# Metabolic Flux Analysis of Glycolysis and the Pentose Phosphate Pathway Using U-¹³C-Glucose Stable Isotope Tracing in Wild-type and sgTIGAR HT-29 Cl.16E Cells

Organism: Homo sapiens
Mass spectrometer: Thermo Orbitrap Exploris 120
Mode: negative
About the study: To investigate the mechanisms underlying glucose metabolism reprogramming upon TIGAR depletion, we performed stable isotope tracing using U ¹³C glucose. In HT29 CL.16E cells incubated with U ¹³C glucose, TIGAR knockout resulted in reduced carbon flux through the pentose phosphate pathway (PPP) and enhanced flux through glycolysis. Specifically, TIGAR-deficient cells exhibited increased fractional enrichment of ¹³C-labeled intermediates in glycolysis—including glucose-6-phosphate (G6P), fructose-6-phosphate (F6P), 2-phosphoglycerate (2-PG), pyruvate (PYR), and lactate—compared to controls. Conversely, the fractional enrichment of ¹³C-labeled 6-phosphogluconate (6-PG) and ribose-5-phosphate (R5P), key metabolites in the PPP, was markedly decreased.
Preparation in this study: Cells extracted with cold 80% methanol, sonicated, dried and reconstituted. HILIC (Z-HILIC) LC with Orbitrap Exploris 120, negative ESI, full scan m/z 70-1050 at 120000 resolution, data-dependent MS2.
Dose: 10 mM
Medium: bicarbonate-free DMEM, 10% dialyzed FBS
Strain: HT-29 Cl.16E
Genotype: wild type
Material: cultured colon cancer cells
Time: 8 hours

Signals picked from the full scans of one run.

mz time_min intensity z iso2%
794.0206 5.80 2.7e5 - -
816.0033 5.80 2.1e5 - -
545.9810 5.81 4.1e5 - -
550.9975 5.81 3.8e5 1 -
130.0874 5.81 3.5e5 - -
328.0454 5.81 2.5e5 - -
570.0646 5.81 1.8e6 - -
598.0666 5.81 8.6e5 1 -
574.0785 5.81 8.4e5 - -
427.9642 5.81 4.7e5 - -
600.0731 5.81 4.0e5 1 -
593.0498 5.81 3.5e5 - -
547.9231 5.81 3.1e5 - -
453.0209 5.81 3.0e5 - -
525.9408 5.81 2.4e5 - -
174.9884 5.81 2.1e5 - -
73.9965 5.81 2.0e5 - -
565.0479 5.82 7.3e5 1 -
513.0293 5.82 3.4e5 - -
809.1026 5.82 3.2e5 - -
448.0040 5.82 2.9e5 - -
203.0230 5.82 2.3e5 - -
120.9809 5.82 1.1e6 - -
241.0119 5.82 7.8e5 - -
150.9707 5.82 4.2e5 - -
429.0320 5.82 2.8e5 - -
90.0278 5.82 2.5e5 - -
659.0398 5.82 2.5e5 - -
514.0326 5.82 2.0e5 - -
664.0567 5.82 2.0e5 - -
811.1095 5.82 1.9e5 - -
540.0540 5.82 1.9e5 - -
430.0355 5.82 5.8e5 - -
642.0749 5.82 3.1e5 1 -
637.0579 5.82 3.0e5 - -
508.0127 5.82 2.8e5 - -
760.0914 5.82 2.5e5 1 -
519.0412 5.83 1.5e6 1 -
730.0770 5.83 9.2e5 - -
387.9717 5.83 3.3e5 - -
135.0185 5.83 3.1e5 - -
614.0893 5.83 2.9e5 - -
379.5419 5.83 2.9e5 2 -
274.0085 5.83 1.9e5 - -
158.9254 5.83 1.7e6 - -
232.0105 5.83 1.6e6 - -
308.0055 5.83 9.2e5 - -
72.0172 5.83 8.1e5 - -
195.0331 5.83 7.9e5 - -
403.0537 5.83 3.7e5 - -
102.9703 5.83 3.1e5 - -
997.6418 5.83 3.0e5 - -
755.0744 5.83 2.3e5 1 -
501.0307 5.84 1.5e6 1 -
865.1180 5.84 1.2e6 1 8
89.0244 5.84 1.0e6 - -
311.9768 5.84 7.9e5 - -
941.1126 5.84 6.5e5 1 -
72.9931 5.84 6.5e5 - -
200.9472 5.84 4.4e5 - -
87.0087 5.84 4.3e5 - -
74.9998 5.84 3.6e5 - -
271.9843 5.84 3.1e5 - -
712.0666 5.84 2.3e5 - -
654.0823 5.84 1.3e6 1 -
112.0517 5.84 1.2e6 1 -
443.0462 5.84 9.9e5 1 -
963.0946 5.84 5.2e5 1 -
196.0364 5.84 4.9e5 - -
523.0125 5.84 3.1e5 - -
1008.6322 5.84 2.1e5 2 -
89.0155 5.84 2.0e5 - -
112.0121 5.85 5.8e5 - -
476.0784 5.85 2.9e5 - -
405.9823 5.85 2.3e5 - -
887.1001 5.85 2.2e5 - -
952.1029 5.85 2.0e5 - -
752.0595 5.85 8.0e5 - -
541.0231 5.85 7.1e5 - -
244.9972 5.85 3.3e5 - -
676.0642 5.85 2.7e5 - -
985.0766 5.85 2.2e5 - -
774.0412 5.86 3.8e5 - -
850.0359 5.86 3.4e5 - -
300.8662 5.86 2.7e5 - -
409.9537 5.86 2.6e5 - -
872.0179 5.86 2.3e5 - -
88.0404 5.86 1.9e5 - -
112.0517 5.86 1.4e6 1 -
329.9874 5.86 6.1e5 - -
351.9692 5.86 4.3e5 - -
563.0051 5.86 3.1e5 - -
364.9677 5.86 3.0e5 - -
639.0000 5.86 2.9e5 - -
497.1018 5.86 2.0e5 - -
196.8949 5.87 1.9e6 - -
196.0365 5.87 5.7e5 - -
427.9642 5.87 3.1e5 - -
660.9826 5.87 3.1e5 - -
780.9418 5.87 2.0e5 - -
111.0088 5.87 1.7e6 - -
318.8768 5.87 5.6e5 - -
547.9230 5.87 2.7e5 - -
449.9463 5.87 2.6e5 - -
175.0248 5.87 2.3e5 - -
569.9051 5.87 1.9e5 - -
112.0517 5.87 1.3e6 - -
195.0331 5.87 9.9e5 - -
113.0155 5.88 6.3e5 - -
219.0622 5.88 2.3e5 - -
134.0472 5.88 5.2e5 - -
194.0298 5.88 4.4e5 - -
456.8461 5.88 4.4e5 - -
134.8947 5.88 3.1e5 - -
576.8051 5.89 2.8e5 - -
434.8642 5.89 2.0e5 - -
216.9284 5.89 4.2e5 - -
175.0159 5.89 2.1e5 - -
203.0673 5.89 2.0e5 - -
336.8874 5.90 4.3e5 - -
165.0193 5.90 3.5e5 1 -
141.0171 5.91 1.5e6 - -
86.0328 5.91 3.2e5 - -
121.0295 5.91 2.4e5 1 -
478.8281 5.91 1.9e5 - -
154.9656 5.91 2.7e5 - -
194.9058 5.92 4.1e5 - -
132.0293 5.92 4.1e5 - -
116.9286 5.92 3.7e5 - -
87.0362 5.92 3.2e5 - -
131.0260 5.92 3.1e5 - -
141.0169 5.92 1.8e6 - -
134.0360 5.92 3.4e5 - -
385.0014 5.92 3.1e5 - -
238.9104 5.92 2.4e5 - -
342.8954 5.92 2.3e5 - -
73.0206 5.93 1.3e6 - -
132.0294 5.93 1.8e6 - -
74.0239 5.93 1.0e6 - -
134.0472 5.93 7.5e5 - -
173.0091 5.93 6.7e5 - -
114.0188 5.93 5.7e5 - -
176.0192 5.94 4.1e5 - -
73.0206 5.94 1.2e6 - -
296.0565 5.94 6.0e5 - -
116.0255 5.94 2.4e5 - -
85.0295 5.95 1.7e6 - -
364.9607 5.95 2.5e5 - -
200.9546 5.95 2.4e5 - -
129.0194 5.95 1.9e6 - -
87.0362 5.95 1.7e6 - -
177.0226 5.95 1.3e6 - -
178.0259 5.95 1.3e6 - -
131.0261 5.95 1.1e6 - -
134.0361 5.95 1.1e6 - -
173.0092 5.95 9.9e5 1 -
114.0189 5.95 8.7e5 - -
115.0222 5.95 7.6e5 - -
176.0192 5.95 5.8e5 - -
282.9577 5.95 4.5e5 - -
146.9660 5.95 2.4e5 - -
89.0429 5.96 1.7e6 - -
112.0122 5.96 1.3e6 - -
179.0293 5.96 6.0e5 - -
260.8923 5.96 3.4e5 - -
116.0256 5.96 2.9e5 - -
134.0472 5.96 7.6e5 - -
327.0704 5.96 4.1e5 - -
141.0169 5.97 1.9e6 - -
116.0071 5.97 7.4e5 - -
217.0030 5.97 3.4e5 - -
178.9727 5.97 3.2e5 - -
87.0362 5.97 9.0e5 - -
195.0330 5.97 5.2e5 - -
567.0868 5.97 3.3e5 - -
583.0607 5.97 2.7e5 - -
189.0513 5.97 2.3e5 - -
545.1047 5.98 3.5e5 - -
203.0230 5.98 2.6e5 - -
949.1922 5.98 2.4e5 - -
766.1269 5.98 2.2e5 - -
551.1129 5.98 2.0e5 - -
134.0472 5.98 7.0e5 - -
191.0581 5.98 3.4e5 - -
668.1503 5.98 2.8e5 1 -
145.0618 5.99 5.2e5 - -
728.1710 5.99 3.6e5 - -
154.0622 5.99 3.5e5 - -
851.2163 5.99 3.2e5 1 -
241.0595 5.99 2.2e5 - -
71.0139 5.99 1.9e6 - -
73.0206 5.99 1.2e6 - -
122.9853 5.99 9.3e5 - -
192.0617 5.99 7.9e5 - -
203.0672 5.99 4.3e5 - -
280.0356 6.00 9.3e5 1 -
89.0244 6.00 9.2e5 - -
193.0650 6.00 7.4e5 - -
168.9893 6.00 5.0e5 - -
548.1908 6.00 3.9e5 1 -
